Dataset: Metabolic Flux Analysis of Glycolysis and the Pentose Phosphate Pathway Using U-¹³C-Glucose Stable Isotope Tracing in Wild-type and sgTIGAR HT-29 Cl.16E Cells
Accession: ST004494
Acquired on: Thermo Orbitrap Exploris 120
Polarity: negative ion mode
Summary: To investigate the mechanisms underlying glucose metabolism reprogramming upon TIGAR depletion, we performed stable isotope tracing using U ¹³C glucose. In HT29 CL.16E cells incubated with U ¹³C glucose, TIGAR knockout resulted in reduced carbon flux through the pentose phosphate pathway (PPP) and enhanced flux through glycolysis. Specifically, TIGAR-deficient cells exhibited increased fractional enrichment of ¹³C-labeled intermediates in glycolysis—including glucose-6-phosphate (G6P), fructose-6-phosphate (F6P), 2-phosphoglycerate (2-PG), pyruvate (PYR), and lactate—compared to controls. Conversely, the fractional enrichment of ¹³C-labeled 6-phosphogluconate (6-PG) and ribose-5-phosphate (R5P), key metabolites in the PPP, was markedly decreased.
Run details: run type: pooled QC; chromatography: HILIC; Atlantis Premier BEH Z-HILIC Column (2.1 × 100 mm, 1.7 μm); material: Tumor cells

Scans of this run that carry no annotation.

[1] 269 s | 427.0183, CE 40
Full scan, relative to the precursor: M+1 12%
ProductMz | RA
----- | -----
59.0139 | 5557
141.0172 | 6094
201.0715 | 3696
202.0788 | 10000
202.1029 | 432
203.0867 | 9248
246.9826 | 424

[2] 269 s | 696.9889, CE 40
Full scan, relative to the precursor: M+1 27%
ProductMz | RA
----- | -----
59.0138 | 1871
141.0172 | 1552
201.0716 | 3635
202.0788 | 10000
203.0872 | 9639
204.9710 | 829
246.9816 | 1910
328.9848 | 1323
368.9779 | 929
410.9872 | 1224

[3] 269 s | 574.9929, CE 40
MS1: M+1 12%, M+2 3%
ProductMz | RA
----- | -----
59.0139 | 6704
141.0171 | 7295
182.9907 | 517
201.0717 | 2898
202.0788 | 9316
203.0869 | 8872
246.9814 | 10000
247.0141 | 481
328.9848 | 9824
410.9888 | 1700

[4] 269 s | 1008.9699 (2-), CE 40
ProductMz | RA
----- | -----
59.0140 | 883
141.0174 | 714
201.0717 | 3704
202.0788 | 10000
203.0868 | 9087
270.9426 | 2477
352.9472 | 1594
434.9496 | 1410
598.9572 | 768
680.9554 | 1299

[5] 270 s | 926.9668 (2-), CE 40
ProductMz | RA
----- | -----
59.0138 | 1327
141.0172 | 916
188.9405 | 843
201.0714 | 3872
202.0788 | 10000
203.0869 | 8574
270.9419 | 1997
352.9442 | 1829
434.9502 | 1189
598.9556 | 1140

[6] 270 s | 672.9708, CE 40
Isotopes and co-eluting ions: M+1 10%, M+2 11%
ProductMz | RA
----- | -----
59.0140 | 2324
141.0173 | 2181
182.9895 | 345
201.0717 | 3486
202.0788 | 10000
203.0871 | 7559
246.9805 | 2932
328.9852 | 2423
410.9247 | 313
410.9865 | 1527

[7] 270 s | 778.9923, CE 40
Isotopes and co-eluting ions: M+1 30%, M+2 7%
ProductMz | RA
----- | -----
59.0141 | 1082
141.0173 | 1024
201.0714 | 3618
202.0788 | 10000
203.0870 | 8955
204.9703 | 642
246.9821 | 1608
328.9832 | 548
410.9875 | 750
450.9790 | 496

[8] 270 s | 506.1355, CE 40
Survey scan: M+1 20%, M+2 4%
ProductMz | RA
----- | -----
61.9885 | 8589
201.0712 | 3450
202.0788 | 10000
203.0874 | 9409

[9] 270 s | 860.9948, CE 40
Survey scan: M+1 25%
ProductMz | RA
----- | -----
59.0140 | 1050
105.1214 | 349
141.0174 | 859
201.0715 | 3782
202.0788 | 10000
203.0302 | 387
203.0868 | 9761
246.9816 | 1011
328.9834 | 333
410.9889 | 493

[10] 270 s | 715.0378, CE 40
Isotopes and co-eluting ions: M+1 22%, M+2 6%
ProductMz | RA
----- | -----
59.0139 | 3921
141.0172 | 5947
201.0717 | 2859
202.0788 | 10000
202.1030 | 519
203.0869 | 8901
223.0204 | 1077
305.0241 | 2500
387.0255 | 979

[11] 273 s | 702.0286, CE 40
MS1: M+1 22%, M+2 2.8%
ProductMz | RA
----- | -----
74.0249 | 3936
156.0281 | 1451
201.0716 | 3286
202.0788 | 10000
203.0872 | 7676
261.9919 | 2280
277.0036 | 1033
343.9957 | 1309
359.0063 | 2300
441.0100 | 1462

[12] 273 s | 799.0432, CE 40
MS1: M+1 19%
ProductMz | RA
----- | -----
74.0248 | 3098
156.0284 | 1043
171.0390 | 1195
201.0708 | 3694
202.0788 | 10000
203.0869 | 8857
261.9914 | 1643
277.0031 | 1355
441.0094 | 1279
456.0190 | 1072

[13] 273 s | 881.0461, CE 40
ProductMz | RA
----- | -----
74.0248 | 2032
156.0280 | 723
171.0393 | 861
201.0711 | 3455
202.0788 | 10000
203.0296 | 618
203.0871 | 9004
261.9918 | 1315
343.9964 | 486
441.0087 | 950

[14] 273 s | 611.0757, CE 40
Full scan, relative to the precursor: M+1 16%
ProductMz | RA
----- | -----
68.0424 | 302
74.0247 | 2661
156.0282 | 988
171.0386 | 1626
201.0718 | 2654
202.0788 | 10000
203.0287 | 590
203.0870 | 7881
578.9884 | 331

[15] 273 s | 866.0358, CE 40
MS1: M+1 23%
ProductMz | RA
----- | -----
74.0249 | 1328
156.0283 | 847
171.0382 | 398
201.0719 | 2905
202.0788 | 10000
203.0303 | 412
203.0869 | 8369
261.9928 | 847
277.0053 | 378
605.0213 | 392

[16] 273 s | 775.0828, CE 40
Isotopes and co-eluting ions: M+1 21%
ProductMz | RA
----- | -----
74.0250 | 1909
98.9273 | 359
156.0289 | 507
171.0390 | 632
201.0711 | 3491
202.0788 | 10000
203.0322 | 479
203.0870 | 8926
385.4586 | 316
388.3598 | 339

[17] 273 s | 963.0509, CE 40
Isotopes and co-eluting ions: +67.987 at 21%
ProductMz | RA
----- | -----
74.0249 | 1084
156.0286 | 519
201.0713 | 3494
202.0788 | 10000
203.0283 | 351
203.0871 | 8335
209.1260 | 351
261.9930 | 378
486.8100 | 319
850.9947 | 372

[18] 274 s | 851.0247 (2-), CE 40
ProductMz | RA
----- | -----
74.0249 | 912
141.0172 | 486
156.0287 | 640
201.0716 | 3193
202.0788 | 10000
203.0873 | 7935
246.9810 | 531
261.9930 | 859
328.9854 | 553
425.9922 | 436

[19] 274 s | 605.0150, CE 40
ProductMz | RA
----- | -----
74.0249 | 1412
141.0174 | 703
201.0713 | 4021
202.0788 | 10000
203.0295 | 515
203.0868 | 9922
246.9829 | 392
261.9943 | 449
343.9977 | 620
359.0036 | 562

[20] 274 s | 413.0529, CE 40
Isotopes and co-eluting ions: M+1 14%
ProductMz | RA
----- | -----
122.9946 | 365
150.0175 | 644
150.1549 | 349
167.0442 | 7988
201.0714 | 2996
202.0788 | 10000
203.0872 | 9185
249.0472 | 4956
331.0491 | 500
378.3097 | 342

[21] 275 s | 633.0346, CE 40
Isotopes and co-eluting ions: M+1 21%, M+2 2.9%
ProductMz | RA
----- | -----
59.0139 | 4775
116.9729 | 421
141.0173 | 5811
201.0714 | 3347
202.0788 | 10000
203.0873 | 8770
222.9370 | 389
223.0201 | 1650
305.0233 | 1030
338.2847 | 373

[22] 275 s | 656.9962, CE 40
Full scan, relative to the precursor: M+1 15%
ProductMz | RA
----- | -----
59.0140 | 2417
141.0172 | 2720
201.0720 | 2864
202.0788 | 10000
203.0872 | 9404
246.9812 | 5146
319.6825 | 335
328.9847 | 3091
410.9875 | 1967

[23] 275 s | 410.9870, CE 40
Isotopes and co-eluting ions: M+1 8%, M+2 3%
ProductMz | RA
----- | -----
59.0139 | 3428
141.0173 | 2175
148.0944 | 309
201.0713 | 3628
202.0788 | 10000
203.0872 | 8213
246.9811 | 3928
328.9844 | 892

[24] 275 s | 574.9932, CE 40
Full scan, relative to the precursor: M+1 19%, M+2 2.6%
ProductMz | RA
----- | -----
59.0139 | 2737
141.0172 | 3125
177.8150 | 355
201.0717 | 3875
202.0788 | 10000
203.0872 | 9219
246.9815 | 3542
328.9835 | 4487
345.3478 | 356
410.9860 | 762

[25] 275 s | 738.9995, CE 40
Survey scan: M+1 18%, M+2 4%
ProductMz | RA
----- | -----
59.0139 | 2566
141.0170 | 3347
201.0714 | 2825
202.0788 | 10000
202.1028 | 476
203.0872 | 8677
246.9813 | 5132
328.9850 | 2404
410.9867 | 3662
492.9960 | 379

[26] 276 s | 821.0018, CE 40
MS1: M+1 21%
ProductMz | RA
----- | -----
59.0140 | 1284
141.0172 | 2788
201.0717 | 3408
202.0788 | 10000
203.0870 | 8975
246.9811 | 4307
273.0092 | 532
328.9858 | 1704
410.9882 | 2512
492.9948 | 852

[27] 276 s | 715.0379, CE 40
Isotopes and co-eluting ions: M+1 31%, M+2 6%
ProductMz | RA
----- | -----
59.0139 | 2952
116.9724 | 542
141.0167 | 3787
201.0714 | 3535
202.0788 | 10000
203.0868 | 9150
222.9382 | 611
223.0195 | 612
246.9799 | 409
305.0225 | 1177

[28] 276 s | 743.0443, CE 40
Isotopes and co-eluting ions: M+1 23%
ProductMz | RA
----- | -----
141.0177 | 311
167.0439 | 696
201.0710 | 3865
202.0788 | 10000
202.1031 | 402
202.9778 | 304
203.0869 | 9780
273.0080 | 682
355.0129 | 423
437.0161 | 313

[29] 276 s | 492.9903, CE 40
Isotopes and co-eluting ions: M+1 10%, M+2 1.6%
ProductMz | RA
----- | -----
59.0139 | 1705
141.0168 | 1564
201.0714 | 3850
202.0534 | 356
202.0788 | 10000
203.0869 | 8682
246.9810 | 1982
328.9842 | 1853

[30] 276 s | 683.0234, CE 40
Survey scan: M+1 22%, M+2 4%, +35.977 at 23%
ProductMz | RA
----- | -----
59.0139 | 345
167.0441 | 611
201.0715 | 3857
202.0788 | 10000
202.1032 | 370
203.0867 | 9014
273.0082 | 1344
355.0107 | 875
437.0138 | 1025

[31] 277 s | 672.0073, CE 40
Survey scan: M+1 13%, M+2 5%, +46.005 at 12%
ProductMz | RA
----- | -----
59.0140 | 437
141.0173 | 570
201.0717 | 3235
202.0788 | 10000
203.0869 | 9243
246.9818 | 532
261.9926 | 472
328.9848 | 453
343.9945 | 422
425.9997 | 623

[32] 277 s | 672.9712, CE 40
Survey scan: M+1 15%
ProductMz | RA
----- | -----
59.0139 | 1500
141.0169 | 1421
201.0717 | 3560
202.0788 | 10000
203.0870 | 9048
246.9816 | 1661
328.9837 | 1008
410.9872 | 598

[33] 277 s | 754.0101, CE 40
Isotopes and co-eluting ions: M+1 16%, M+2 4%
ProductMz | RA
----- | -----
59.0139 | 603
74.0252 | 304
141.0173 | 452
201.0715 | 3557
202.0788 | 10000
203.0871 | 8872
246.9821 | 833
261.9923 | 302
328.9837 | 537
425.9976 | 471

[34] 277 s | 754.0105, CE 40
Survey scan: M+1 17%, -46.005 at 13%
ProductMz | RA
----- | -----
59.0139 | 1077
141.0174 | 1103
201.0717 | 3994
202.0788 | 10000
203.0867 | 9370
246.9814 | 1858
328.9851 | 799
410.9843 | 1025

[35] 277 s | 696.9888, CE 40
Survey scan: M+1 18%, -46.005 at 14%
ProductMz | RA
----- | -----
59.0139 | 992
141.0170 | 864
201.0719 | 3191
202.0788 | 10000
203.0871 | 9492
204.9712 | 596
246.9814 | 1035
328.9842 | 527
368.9781 | 382
410.9870 | 479

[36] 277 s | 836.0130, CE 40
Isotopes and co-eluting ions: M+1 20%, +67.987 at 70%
ProductMz | RA
----- | -----
59.0139 | 895
141.0172 | 1110
201.0719 | 3606
202.0788 | 10000
203.0870 | 8706
246.9821 | 1422
328.9867 | 403
410.9890 | 696

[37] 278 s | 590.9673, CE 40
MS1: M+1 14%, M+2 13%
ProductMz | RA
----- | -----
59.0139 | 1761
141.0170 | 2014
201.0715 | 3181
202.0788 | 10000
203.0869 | 8389
246.9809 | 895
328.9852 | 1050

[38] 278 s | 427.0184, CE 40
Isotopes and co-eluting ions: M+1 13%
ProductMz | RA
----- | -----
59.0139 | 2156
141.0171 | 2123
201.0711 | 3667
202.0788 | 10000
202.1032 | 405
203.0867 | 9072
246.9836 | 420

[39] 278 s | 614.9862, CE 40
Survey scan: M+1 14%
ProductMz | RA
----- | -----
59.0140 | 722
141.0176 | 734
201.0716 | 3320
202.0788 | 10000
203.0872 | 8784
204.9708 | 556
246.9820 | 847
328.9844 | 867

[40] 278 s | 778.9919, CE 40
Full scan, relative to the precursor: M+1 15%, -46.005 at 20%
ProductMz | RA
----- | -----
59.0140 | 870
141.0173 | 632
201.0716 | 3958
202.0788 | 10000
203.0870 | 9478
204.9710 | 506
246.9806 | 866
328.9843 | 515
410.9870 | 655
434.9480 | 328

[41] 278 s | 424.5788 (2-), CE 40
ProductMz | RA
----- | -----
78.9591 | 4062
134.0474 | 1675
158.9264 | 512
201.0715 | 3645
202.0788 | 10000
203.0869 | 9038

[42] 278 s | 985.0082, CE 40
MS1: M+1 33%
ProductMz | RA
----- | -----
59.0140 | 594
141.0178 | 470
201.0718 | 2898
202.0788 | 10000
203.0866 | 8286
246.9814 | 551
328.9852 | 372
410.9891 | 364

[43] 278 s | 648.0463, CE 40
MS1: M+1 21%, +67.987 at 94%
ProductMz | RA
----- | -----
59.0139 | 1197
141.0170 | 1387
201.0716 | 3711
202.0788 | 10000
203.0871 | 9229

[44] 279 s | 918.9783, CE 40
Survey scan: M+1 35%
ProductMz | RA
----- | -----
59.0140 | 955
141.0171 | 1036
201.0717 | 3628
202.0788 | 10000
202.1172 | 344
203.0870 | 9219
246.9821 | 1455
328.9857 | 669
410.9877 | 568
639.8950 | 349

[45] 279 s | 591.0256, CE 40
ProductMz | RA
----- | -----
59.0139 | 2961
141.0171 | 2849
201.0712 | 2910
202.0788 | 10000
203.0871 | 8750
219.0797 | 305
223.0189 | 346
239.0155 | 333
246.9819 | 1824
328.9846 | 1584

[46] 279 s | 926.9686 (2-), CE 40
ProductMz | RA
----- | -----
120.2617 | 354
141.0171 | 394
201.0714 | 3545
202.0788 | 10000
203.0868 | 9248
270.9432 | 527
352.9468 | 663
434.9511 | 378
598.9500 | 416
680.9584 | 359

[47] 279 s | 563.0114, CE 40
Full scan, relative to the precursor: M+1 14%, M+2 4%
ProductMz | RA
----- | -----
59.0138 | 1814
78.9592 | 693
141.0172 | 2089
152.9962 | 9639
201.0714 | 3193
202.0531 | 479
202.0788 | 10000
203.0873 | 9058
234.9997 | 2605
317.0014 | 618

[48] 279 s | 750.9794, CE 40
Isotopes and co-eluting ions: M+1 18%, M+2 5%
ProductMz | RA
----- | -----
59.0140 | 795
141.0169 | 708
174.9785 | 1774
201.0710 | 3184
202.0788 | 10000
203.0872 | 9531
246.9827 | 808
256.9814 | 955
378.9774 | 720
460.9802 | 1833

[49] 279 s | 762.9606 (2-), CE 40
ProductMz | RA
----- | -----
54.4273 | 323
117.7303 | 356
174.6902 | 332
201.0715 | 3706
202.0788 | 10000
203.0872 | 8462
352.9446 | 403
412.8538 | 358
480.3133 | 322
516.9497 | 348

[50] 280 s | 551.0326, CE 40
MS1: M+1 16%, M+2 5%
ProductMz | RA
----- | -----
59.0139 | 4392
141.0172 | 5874
201.0721 | 3320
202.0788 | 10000
203.0291 | 462
203.0870 | 9048
223.0212 | 889
305.0232 | 687

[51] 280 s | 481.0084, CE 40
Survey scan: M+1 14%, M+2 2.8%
ProductMz | RA
----- | -----
59.0138 | 1312
78.9594 | 872
141.0170 | 1231
152.9959 | 10000
201.0717 | 2585
202.0788 | 7437
203.0867 | 6987
234.9996 | 3760
317.0002 | 366

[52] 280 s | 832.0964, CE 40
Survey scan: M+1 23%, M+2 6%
ProductMz | RA
----- | -----
59.0140 | 1205
141.0172 | 1147
152.9960 | 860
174.9783 | 589
201.0718 | 3096
202.0788 | 10000
203.0869 | 8496
246.9806 | 2065
328.9847 | 1118
410.9882 | 1099

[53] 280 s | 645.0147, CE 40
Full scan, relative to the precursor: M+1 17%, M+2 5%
ProductMz | RA
----- | -----
59.0138 | 2047
141.0167 | 1760
152.9960 | 5688
201.0717 | 3416
202.0788 | 10000
203.0868 | 8984
235.0005 | 1860
317.0034 | 529
338.9827 | 359
399.0103 | 480

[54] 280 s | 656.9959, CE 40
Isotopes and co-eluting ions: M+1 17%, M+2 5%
ProductMz | RA
----- | -----
59.0141 | 901
141.0174 | 1226
152.9961 | 4771
201.0715 | 3103
202.0788 | 10000
203.0869 | 8633
234.9993 | 1088
246.9828 | 1003
328.9844 | 1260
410.9895 | 540

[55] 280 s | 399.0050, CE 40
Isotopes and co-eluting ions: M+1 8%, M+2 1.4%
ProductMz | RA
----- | -----
59.0138 | 2629
59.9754 | 301
78.9591 | 1809
141.0171 | 1052
142.0199 | 490
152.9960 | 9536
201.0714 | 3472
202.0788 | 10000
203.0870 | 8252
235.0001 | 1648

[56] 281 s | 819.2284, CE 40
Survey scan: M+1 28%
ProductMz | RA
----- | -----
56.0249 | 335
59.0138 | 6318
140.0299 | 341
141.0170 | 8501
152.9964 | 356
201.0714 | 2832
202.0788 | 10000
203.0869 | 8496
223.0206 | 813
305.0235 | 1113

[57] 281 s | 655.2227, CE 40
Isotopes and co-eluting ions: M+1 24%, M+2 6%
ProductMz | RA
----- | -----
59.0139 | 4304
78.9595 | 512
141.0175 | 3081
152.9963 | 609
201.0714 | 3875
202.0788 | 10000
202.1028 | 392
203.0871 | 9048
242.0797 | 531
583.7571 | 409

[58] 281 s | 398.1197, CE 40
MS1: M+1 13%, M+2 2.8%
ProductMz | RA
----- | -----
59.0139 | 10000
78.9592 | 305
141.0171 | 5430
201.0718 | 1824
202.0788 | 5161
203.0869 | 4446
242.0803 | 454

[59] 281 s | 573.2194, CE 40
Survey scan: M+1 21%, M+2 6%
ProductMz | RA
----- | -----
59.0140 | 1963
78.9591 | 1804
152.9960 | 825
168.0435 | 514
201.0715 | 3630
202.0788 | 10000
203.0870 | 8467
225.0911 | 400
242.0801 | 4126
316.1161 | 341

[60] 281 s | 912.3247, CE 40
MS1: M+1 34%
ProductMz | RA
----- | -----
59.0139 | 8193
141.0172 | 8989
152.9960 | 792
168.0432 | 600
169.9192 | 338
201.0714 | 3403
202.0788 | 10000
203.0869 | 8447
242.0806 | 2197
353.0999 | 350

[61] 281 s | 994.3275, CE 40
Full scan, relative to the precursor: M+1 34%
ProductMz | RA
----- | -----
59.0139 | 4060
141.0171 | 5396
152.9962 | 649
168.0433 | 422
201.0715 | 3115
202.0788 | 10000
203.0871 | 8843
223.0203 | 737
242.0802 | 968
398.1205 | 347

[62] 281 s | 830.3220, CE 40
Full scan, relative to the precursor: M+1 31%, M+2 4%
ProductMz | RA
----- | -----
59.0139 | 1882
72.0887 | 373
78.9590 | 2402
152.9960 | 1271
168.0435 | 2101
201.0715 | 3010
202.0788 | 9697
203.0871 | 9194
242.0803 | 10000
316.1171 | 1749

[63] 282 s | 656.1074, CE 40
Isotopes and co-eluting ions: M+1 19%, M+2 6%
ProductMz | RA
----- | -----
59.0139 | 1146
78.9593 | 1012
141.0169 | 841
152.9960 | 7583
201.0715 | 3713
202.0788 | 10000
202.1028 | 447
203.0868 | 8789
234.9989 | 3030
568.9404 | 352

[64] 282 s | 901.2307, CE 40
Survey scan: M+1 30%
ProductMz | RA
----- | -----
59.0138 | 2242
76.9873 | 399
141.0169 | 2756
201.0718 | 3179
202.0788 | 10000
203.0866 | 8950
223.0200 | 681
305.0239 | 632
427.7986 | 354
738.9485 | 332

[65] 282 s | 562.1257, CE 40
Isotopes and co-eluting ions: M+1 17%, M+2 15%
ProductMz | RA
----- | -----
56.9314 | 338
59.0138 | 2456
141.0172 | 2042
143.9324 | 309
201.0716 | 3035
202.0788 | 10000
203.0868 | 9087
223.0215 | 327

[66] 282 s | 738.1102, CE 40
ProductMz | RA
----- | -----
59.0140 | 2271
141.0169 | 2465
152.9962 | 3506
201.0713 | 2996
202.0788 | 10000
203.0871 | 7788
234.9994 | 1425
315.7495 | 307
317.0048 | 363

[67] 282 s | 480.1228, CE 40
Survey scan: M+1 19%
ProductMz | RA
----- | -----
59.0140 | 2808
74.9241 | 344
127.0931 | 316
141.0173 | 2134
201.0710 | 3052
202.0788 | 10000
203.0871 | 7798
353.8553 | 311
367.8778 | 338

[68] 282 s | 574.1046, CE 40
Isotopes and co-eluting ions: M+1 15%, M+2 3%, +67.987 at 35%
ProductMz | RA
----- | -----
78.9595 | 396
144.0914 | 364
152.9959 | 2673
201.0712 | 4324
202.0788 | 10000
203.0866 | 9702
235.0002 | 596
243.0817 | 375

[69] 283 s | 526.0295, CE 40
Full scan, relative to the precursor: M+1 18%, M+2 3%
ProductMz | RA
----- | -----
74.0248 | 498
78.9592 | 619
104.0354 | 2510
152.9959 | 3845
186.0392 | 996
201.0720 | 3567
202.0788 | 10000
203.0869 | 8164
234.9981 | 414
280.0203 | 1416

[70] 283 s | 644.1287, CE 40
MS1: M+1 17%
ProductMz | RA
----- | -----
58.0569 | 329
59.0139 | 640
61.9884 | 357
79.0846 | 312
141.0172 | 591
201.0716 | 3083
202.0788 | 10000
203.0869 | 8345
304.9782 | 326
313.3420 | 363

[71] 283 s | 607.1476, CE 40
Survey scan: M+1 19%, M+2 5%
ProductMz | RA
----- | -----
74.0249 | 359
104.0354 | 1775
146.1160 | 349
152.9953 | 387
186.0392 | 566
189.0135 | 417
201.0714 | 3254
202.0788 | 10000
203.0869 | 8315

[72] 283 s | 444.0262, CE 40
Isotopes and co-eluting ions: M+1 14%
ProductMz | RA
----- | -----
78.9594 | 522
104.0354 | 1390
124.9433 | 368
152.9960 | 1764
201.0717 | 2693
202.0788 | 10000
203.0870 | 8223
260.1740 | 347
280.0201 | 613

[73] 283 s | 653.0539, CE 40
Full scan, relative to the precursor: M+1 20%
ProductMz | RA
----- | -----
104.0357 | 1718
152.9962 | 864
177.9306 | 342
186.0390 | 389
201.0721 | 3464
202.0788 | 10000
203.0871 | 8066
231.0611 | 907
280.0219 | 668
315.8620 | 303

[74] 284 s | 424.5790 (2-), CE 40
ProductMz | RA
----- | -----
78.9591 | 10000
96.9698 | 888
134.0473 | 3933
158.9253 | 909
201.0710 | 1196
202.0788 | 3647
203.0869 | 3359
211.0017 | 356
357.0537 | 400
770.2012 | 754

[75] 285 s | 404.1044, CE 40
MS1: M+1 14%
ProductMz | RA
----- | -----
61.9884 | 10000
201.0718 | 3315
202.0788 | 9277
202.1028 | 452
203.0870 | 6914

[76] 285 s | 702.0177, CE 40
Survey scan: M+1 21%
ProductMz | RA
----- | -----
59.0141 | 1289
141.0170 | 814
201.0712 | 2585
202.0788 | 10000
203.0867 | 7759
208.0198 | 569
246.9816 | 853
248.0134 | 731
328.9856 | 543
412.0196 | 666

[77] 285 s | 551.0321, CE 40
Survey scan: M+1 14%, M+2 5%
ProductMz | RA
----- | -----
59.0138 | 3455
116.9721 | 366
141.0170 | 4341
201.0717 | 3608
202.0788 | 10000
202.9751 | 339
203.0869 | 8535
223.0203 | 700
283.2560 | 350
305.0245 | 543

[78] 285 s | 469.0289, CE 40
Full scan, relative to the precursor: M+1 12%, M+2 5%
ProductMz | RA
----- | -----
59.0139 | 4973
141.0170 | 6440
201.0714 | 3691
202.0788 | 10000
203.0870 | 8086
223.0223 | 606
278.7997 | 311
387.0301 | 379
460.6776 | 315

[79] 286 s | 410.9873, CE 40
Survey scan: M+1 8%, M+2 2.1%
ProductMz | RA
----- | -----
59.0139 | 3770
78.9593 | 426
141.0169 | 2795
201.0712 | 3472
202.0788 | 10000
203.0867 | 8374
246.9810 | 4194
328.9855 | 1093
384.2616 | 337

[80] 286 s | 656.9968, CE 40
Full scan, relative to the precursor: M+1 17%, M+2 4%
ProductMz | RA
----- | -----
59.0141 | 2076
104.0357 | 450
141.0171 | 3081
201.0715 | 3760
202.0788 | 10000
203.0871 | 8848
246.9814 | 2742
328.9845 | 3203
410.9899 | 1702
495.3072 | 320

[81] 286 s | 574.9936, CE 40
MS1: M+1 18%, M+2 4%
ProductMz | RA
----- | -----
59.0140 | 2949
141.0168 | 2280
164.0509 | 351
201.0713 | 4775
202.0788 | 10000
203.0871 | 9604
246.9821 | 2986
328.9848 | 3071

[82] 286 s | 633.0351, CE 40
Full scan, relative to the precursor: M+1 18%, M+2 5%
ProductMz | RA
----- | -----
59.0139 | 2661
141.0170 | 3728
201.0712 | 3589
202.0788 | 10000
203.0869 | 9033
222.9387 | 414
223.0198 | 663
270.8201 | 346
304.9407 | 488
305.0233 | 705

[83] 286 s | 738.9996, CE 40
ProductMz | RA
----- | -----
59.0106 | 367
59.0138 | 1666
141.0173 | 1802
201.0714 | 3547
202.0788 | 10000
203.0868 | 9087
246.9815 | 3501
328.9854 | 1680
410.9902 | 1866
421.7881 | 307

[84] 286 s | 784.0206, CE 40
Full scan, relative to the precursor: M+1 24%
ProductMz | RA
----- | -----
59.0141 | 533
141.0170 | 350
201.0719 | 3215
202.0788 | 10000
203.0867 | 8184
208.0222 | 418
246.9811 | 417
330.0174 | 357
412.0227 | 624
678.5019 | 317

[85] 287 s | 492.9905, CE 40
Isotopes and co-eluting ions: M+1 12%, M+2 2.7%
ProductMz | RA
----- | -----
59.0138 | 2678
141.0172 | 2139
201.0716 | 3794
202.0788 | 10000
202.9774 | 370
203.0869 | 9082
246.9809 | 2710
328.9836 | 2173
349.6577 | 332

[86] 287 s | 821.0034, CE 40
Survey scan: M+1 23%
ProductMz | RA
----- | -----
59.0140 | 1047
104.0355 | 385
141.0173 | 1255
201.0715 | 3816
202.0788 | 10000
203.0868 | 8701
246.9815 | 2378
328.9845 | 1077
410.9863 | 1440
492.9851 | 351

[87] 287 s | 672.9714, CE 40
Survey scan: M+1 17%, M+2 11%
ProductMz | RA
----- | -----
59.0138 | 1707
87.0090 | 335
141.0166 | 1804
201.0714 | 3743
202.0788 | 10000
203.0529 | 365
203.0870 | 9014
246.9808 | 2030
328.9850 | 1549
410.9880 | 828

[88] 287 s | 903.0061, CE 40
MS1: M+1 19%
ProductMz | RA
----- | -----
59.0140 | 728
141.0169 | 1342
201.0710 | 3171
202.0788 | 10000
203.0871 | 9092
246.9807 | 1802
328.9847 | 493
410.9868 | 876
492.9920 | 453
575.0014 | 402

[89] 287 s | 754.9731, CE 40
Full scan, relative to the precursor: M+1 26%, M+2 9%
ProductMz | RA
----- | -----
59.0139 | 1410
141.0175 | 1493
201.0719 | 3601
202.0788 | 10000
202.1031 | 475
203.0868 | 8369
246.9819 | 2203
328.9842 | 1191
410.9891 | 1097
457.6879 | 328

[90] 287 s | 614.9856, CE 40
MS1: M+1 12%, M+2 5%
ProductMz | RA
----- | -----
59.0139 | 1121
141.0173 | 946
201.0716 | 3130
202.0788 | 10000
203.0869 | 7886
204.9708 | 869
246.9814 | 1288
286.9744 | 721
328.9842 | 837
368.9801 | 586

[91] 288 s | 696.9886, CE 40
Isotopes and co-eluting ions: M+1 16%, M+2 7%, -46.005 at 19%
ProductMz | RA
----- | -----
59.0139 | 1451
141.0172 | 1522
188.9403 | 503
201.0714 | 3523
202.0788 | 10000
203.0869 | 9023
204.9710 | 812
246.9815 | 1466
328.9857 | 720
410.9897 | 623

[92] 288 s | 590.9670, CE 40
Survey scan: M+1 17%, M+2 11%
ProductMz | RA
----- | -----
59.0138 | 2297
79.0875 | 312
141.0172 | 2438
201.0713 | 2832
202.0788 | 10000
203.0868 | 8291
246.9812 | 1892
328.9842 | 1512
410.9840 | 356

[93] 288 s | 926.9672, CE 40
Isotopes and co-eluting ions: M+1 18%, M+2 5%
ProductMz | RA
----- | -----
188.9398 | 764
201.0712 | 3481
202.0788 | 10000
203.0870 | 9663
270.9434 | 710
352.9444 | 1119
434.9459 | 358
516.9511 | 389
598.9630 | 464
696.7270 | 346

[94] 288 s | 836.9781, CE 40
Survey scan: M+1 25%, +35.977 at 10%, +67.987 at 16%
ProductMz | RA
----- | -----
59.0140 | 1080
141.0173 | 1046
201.0714 | 3337
202.0788 | 10000
202.1030 | 493
203.0868 | 9170
246.9807 | 1783
328.9839 | 815
410.9874 | 1028
708.1895 | 363

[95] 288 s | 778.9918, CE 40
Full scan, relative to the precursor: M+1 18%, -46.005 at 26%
ProductMz | RA
----- | -----
59.0139 | 884
141.0174 | 616
188.9397 | 685
201.0714 | 4058
202.0788 | 10000
203.0868 | 8677
204.9713 | 630
246.9817 | 704
410.9825 | 569
434.9482 | 681

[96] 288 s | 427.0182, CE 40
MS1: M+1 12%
ProductMz | RA
----- | -----
59.0138 | 3992
118.9300 | 303
141.0170 | 3159
201.0719 | 2942
202.0560 | 608
202.0788 | 10000
203.0871 | 9312
223.0210 | 414
246.9814 | 762

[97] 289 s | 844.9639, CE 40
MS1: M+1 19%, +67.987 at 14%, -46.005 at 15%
ProductMz | RA
----- | -----
59.0138 | 480
188.9395 | 587
201.0716 | 3303
202.0788 | 10000
203.0870 | 7949
270.9423 | 844
352.9471 | 740
434.9519 | 430
516.9512 | 513
598.9579 | 364

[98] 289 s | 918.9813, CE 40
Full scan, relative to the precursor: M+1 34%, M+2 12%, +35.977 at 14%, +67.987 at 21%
ProductMz | RA
----- | -----
59.0137 | 614
61.9885 | 329
141.0174 | 730
201.0719 | 2732
202.0788 | 10000
203.0871 | 9312
246.9814 | 1019
328.9865 | 383
410.9903 | 442
715.0153 | 348

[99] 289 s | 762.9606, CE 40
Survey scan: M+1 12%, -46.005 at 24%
ProductMz | RA
----- | -----
59.0140 | 547
188.9395 | 902
201.0712 | 3547
202.0788 | 10000
202.1029 | 384
203.0870 | 7920
270.9428 | 1146
352.9481 | 471
434.9459 | 604

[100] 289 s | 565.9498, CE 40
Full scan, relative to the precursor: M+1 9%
ProductMz | RA
----- | -----
78.9592 | 1267
150.0436 | 479
201.0711 | 3293
202.0788 | 10000
203.0870 | 7852
445.9837 | 870
547.9246 | 356
565.9434 | 1003

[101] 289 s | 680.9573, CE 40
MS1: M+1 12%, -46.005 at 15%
ProductMz | RA
----- | -----
59.0139 | 314
141.0161 | 345
188.9402 | 780
201.0715 | 2744
202.0788 | 10000
203.0867 | 7847
206.9486 | 451
270.9420 | 1000
352.9469 | 382
434.9497 | 883

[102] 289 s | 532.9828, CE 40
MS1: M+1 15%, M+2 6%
ProductMz | RA
----- | -----
59.0140 | 841
141.0175 | 535
201.0713 | 2754
202.0788 | 10000
203.0868 | 6919
204.9707 | 339
246.9810 | 584
286.9731 | 601
328.9851 | 756

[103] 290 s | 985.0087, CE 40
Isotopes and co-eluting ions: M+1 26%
ProductMz | RA
----- | -----
61.9884 | 412
141.0171 | 760
201.0705 | 2854
202.0788 | 10000
203.0869 | 7935
246.9811 | 779
328.9796 | 332
377.0569 | 308

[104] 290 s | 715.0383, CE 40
ProductMz | RA
----- | -----
59.0138 | 1428
141.0172 | 1313
201.0259 | 369
201.0718 | 3083
202.0788 | 10000
203.0871 | 7983
222.9376 | 396
305.0257 | 497
386.9440 | 557
387.0240 | 331

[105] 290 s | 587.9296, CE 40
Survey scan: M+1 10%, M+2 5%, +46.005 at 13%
ProductMz | RA
----- | -----
78.9594 | 902
201.0718 | 2700
202.0788 | 10000
203.0873 | 9067
366.0280 | 307
587.9294 | 506

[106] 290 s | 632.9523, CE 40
ProductMz | RA
----- | -----
59.0139 | 3853
116.9729 | 500
141.0172 | 4597
201.0715 | 4114
202.0788 | 10000
203.0870 | 8755
222.9379 | 545
223.0207 | 912
304.9424 | 706
305.0237 | 954

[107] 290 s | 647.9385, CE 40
ProductMz | RA
----- | -----
59.0139 | 1351
141.0166 | 1561
201.0712 | 3718
202.0788 | 10000
202.1030 | 519
203.0873 | 9790
305.0241 | 403
324.4037 | 309

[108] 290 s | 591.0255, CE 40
ProductMz | RA
----- | -----
59.0139 | 2174
116.9731 | 334
141.0176 | 2825
201.0717 | 3840
202.0788 | 9712
203.0873 | 10000
246.9823 | 2202
328.9844 | 1456
410.9900 | 461
447.3871 | 356

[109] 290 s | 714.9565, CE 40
ProductMz | RA
----- | -----
59.0139 | 1727
141.0174 | 1718
172.8180 | 382
201.0715 | 3318
202.0788 | 10000
203.0869 | 9199
222.9368 | 537
231.9457 | 341
304.9411 | 467
305.0222 | 319

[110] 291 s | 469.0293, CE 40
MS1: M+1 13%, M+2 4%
ProductMz | RA
----- | -----
59.0139 | 5547
141.0171 | 6377
201.0713 | 3008
202.0788 | 10000
202.1028 | 490
203.0538 | 400
203.0871 | 7207
223.0199 | 629
305.0246 | 425
378.3616 | 317

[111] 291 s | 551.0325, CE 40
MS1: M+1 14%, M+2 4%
ProductMz | RA
----- | -----
59.0139 | 5361
116.9726 | 443
141.0169 | 5786
201.0714 | 3748
202.0788 | 10000
203.0871 | 9883
222.9379 | 734
223.0204 | 883
304.9391 | 551
305.0227 | 728

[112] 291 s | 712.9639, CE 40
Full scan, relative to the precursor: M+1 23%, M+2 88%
ProductMz | RA
----- | -----
59.0141 | 717
141.0166 | 359
201.0717 | 3047
202.0788 | 10000
203.0873 | 8848
246.9812 | 416
328.9876 | 379

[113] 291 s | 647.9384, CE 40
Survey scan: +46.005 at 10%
ProductMz | RA
----- | -----
141.0169 | 395
201.0715 | 3354
202.0788 | 10000
203.0870 | 7544
436.1682 | 334
587.9164 | 833

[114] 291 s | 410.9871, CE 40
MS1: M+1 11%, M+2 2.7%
ProductMz | RA
----- | -----
59.0139 | 5269
119.9904 | 326
141.0171 | 3599
201.0717 | 2842
202.0788 | 10000
203.0870 | 7964
246.9815 | 6060
247.0143 | 388
328.9841 | 1385
388.8848 | 340

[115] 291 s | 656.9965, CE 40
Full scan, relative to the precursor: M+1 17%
ProductMz | RA
----- | -----
59.0138 | 3345
141.0171 | 3567
201.0713 | 3408
202.0537 | 309
202.0788 | 10000
203.0869 | 7676
246.9810 | 4727
328.9845 | 3967
410.9873 | 2241
528.6841 | 316

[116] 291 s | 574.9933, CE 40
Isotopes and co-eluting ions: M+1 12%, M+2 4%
ProductMz | RA
----- | -----
59.0139 | 3538
141.0170 | 3315
164.9800 | 362
182.9888 | 372
201.0716 | 3054
202.0788 | 10000
203.0869 | 8506
246.9809 | 4463
328.9837 | 4099
410.9880 | 911

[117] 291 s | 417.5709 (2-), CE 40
ProductMz | RA
----- | -----
57.2375 | 325
78.9591 | 7358
86.2530 | 320
114.1506 | 341
134.0474 | 2710
158.9259 | 530
201.0716 | 2939
202.0788 | 10000
203.0867 | 8945
315.0235 | 448

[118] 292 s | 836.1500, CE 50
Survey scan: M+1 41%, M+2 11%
ProductMz | RA
----- | -----
59.0141 | 743
61.9883 | 405
78.9591 | 898
201.0714 | 3813
202.0788 | 10000
202.9788 | 395
203.0869 | 8320
460.4734 | 309
